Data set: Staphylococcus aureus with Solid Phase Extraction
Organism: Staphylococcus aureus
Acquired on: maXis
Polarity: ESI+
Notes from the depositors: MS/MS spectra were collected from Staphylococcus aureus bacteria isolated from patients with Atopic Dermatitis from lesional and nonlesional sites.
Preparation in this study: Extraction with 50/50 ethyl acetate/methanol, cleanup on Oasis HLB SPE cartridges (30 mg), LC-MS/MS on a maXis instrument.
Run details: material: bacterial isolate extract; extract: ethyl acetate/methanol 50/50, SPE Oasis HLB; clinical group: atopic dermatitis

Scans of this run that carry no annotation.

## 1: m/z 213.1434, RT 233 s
pico 97.1029 intens. 13
pico 125.9836 intens. 8
pico 195.0915 intens. 7
pico 206.9360 intens. 6
pico 213.1458 intens. 100

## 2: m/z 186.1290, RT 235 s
pico 75.0250 intens. 7
pico 97.0478 intens. 11
pico 111.1181 intens. 19
pico 127.0951 intens. 11
pico 163.1145 intens. 100
pico 164.1159 intens. 16
pico 181.1216 intens. 19
pico 186.1314 intens. 36

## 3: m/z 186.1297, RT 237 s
pico 75.0255 intens. 33
pico 85.0469 intens. 18
pico 117.9605 intens. 19
pico 127.0967 intens. 16
pico 145.0800 intens. 6
pico 159.0067 intens. 14
pico 163.1136 intens. 49
pico 181.1238 intens. 21
pico 186.1328 intens. 100

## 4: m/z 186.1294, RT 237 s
pico 118.9401 intens. 12
pico 127.9632 intens. 9
pico 145.0620 intens. 13
pico 145.1019 intens. 25
pico 162.9661 intens. 10
pico 163.0779 intens. 18
pico 163.1106 intens. 100
pico 164.1104 intens. 14
pico 165.1212 intens. 4
pico 169.0805 intens. 17
pico 186.1275 intens. 54

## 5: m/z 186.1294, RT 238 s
pico 93.0430 intens. 9
pico 127.0920 intens. 16
pico 138.9689 intens. 19
pico 145.1216 intens. 7
pico 163.1168 intens. 100
pico 163.9341 intens. 30
pico 181.1242 intens. 37
pico 186.1283 intens. 89

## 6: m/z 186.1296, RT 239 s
pico 79.0111 intens. 28
pico 140.9973 intens. 11
pico 145.1068 intens. 21
pico 163.0091 intens. 19
pico 163.0860 intens. 17
pico 163.1121 intens. 100
pico 164.1143 intens. 16
pico 186.1260 intens. 87

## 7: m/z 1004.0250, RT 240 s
pico 250.9136 intens. 17
pico 384.2256 intens. 17
pico 468.9068 intens. 11
pico 545.4880 intens. 18
pico 589.0958 intens. 13
pico 653.3521 intens. 11
pico 669.2415 intens. 11
pico 690.3819 intens. 14
pico 710.3392 intens. 16
pico 789.9930 intens. 11
pico 943.9835 intens. 100
pico 945.0083 intens. 33
pico 946.0059 intens. 20
pico 1001.3530 intens. 11

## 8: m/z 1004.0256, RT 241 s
pico 84.0790 intens. 9
pico 283.1128 intens. 14
pico 345.1516 intens. 9
pico 361.2048 intens. 13
pico 446.9444 intens. 10
pico 454.2001 intens. 11
pico 565.9440 intens. 9
pico 729.8941 intens. 11
pico 783.8773 intens. 10
pico 797.3534 intens. 9
pico 912.0454 intens. 12
pico 943.9931 intens. 100
pico 944.9702 intens. 21
pico 946.0161 intens. 10

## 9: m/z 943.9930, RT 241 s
pico 211.1445 intens. 11
pico 263.1415 intens. 7
pico 277.0135 intens. 12
pico 277.9079 intens. 9
pico 288.9977 intens. 19
pico 424.4648 intens. 7
pico 468.2278 intens. 7
pico 499.1207 intens. 9
pico 588.3042 intens. 7
pico 731.4418 intens. 8
pico 781.3771 intens. 7
pico 901.6643 intens. 9
pico 922.0834 intens. 9
pico 943.9856 intens. 100

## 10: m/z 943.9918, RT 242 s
pico 164.9237 intens. 9
pico 340.1450 intens. 10
pico 368.1252 intens. 18
pico 397.2348 intens. 12
pico 458.2124 intens. 10
pico 469.1678 intens. 16
pico 482.0325 intens. 15
pico 493.1074 intens. 14
pico 503.2545 intens. 13
pico 506.0948 intens. 16
pico 517.2703 intens. 16
pico 520.1605 intens. 10
pico 560.0543 intens. 16
pico 943.9880 intens. 100

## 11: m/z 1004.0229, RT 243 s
pico 173.0705 intens. 24
pico 344.1743 intens. 30
pico 411.1528 intens. 20
pico 442.8652 intens. 18
pico 553.2725 intens. 21
pico 570.2382 intens. 18
pico 622.0389 intens. 24
pico 640.1260 intens. 23
pico 644.0403 intens. 20
pico 676.3750 intens. 17
pico 764.4168 intens. 17
pico 943.8832 intens. 33
pico 943.9962 intens. 100
pico 944.9902 intens. 49

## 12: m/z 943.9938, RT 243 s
pico 84.0472 intens. 100
pico 199.0715 intens. 63
pico 223.0113 intens. 79
pico 252.0943 intens. 88
pico 276.8694 intens. 97
pico 404.2075 intens. 56
pico 410.0931 intens. 81
pico 433.1399 intens. 72
pico 534.1859 intens. 65
pico 544.0820 intens. 87
pico 649.3476 intens. 69
pico 742.1398 intens. 71
pico 826.8628 intens. 57
pico 900.2426 intens. 72
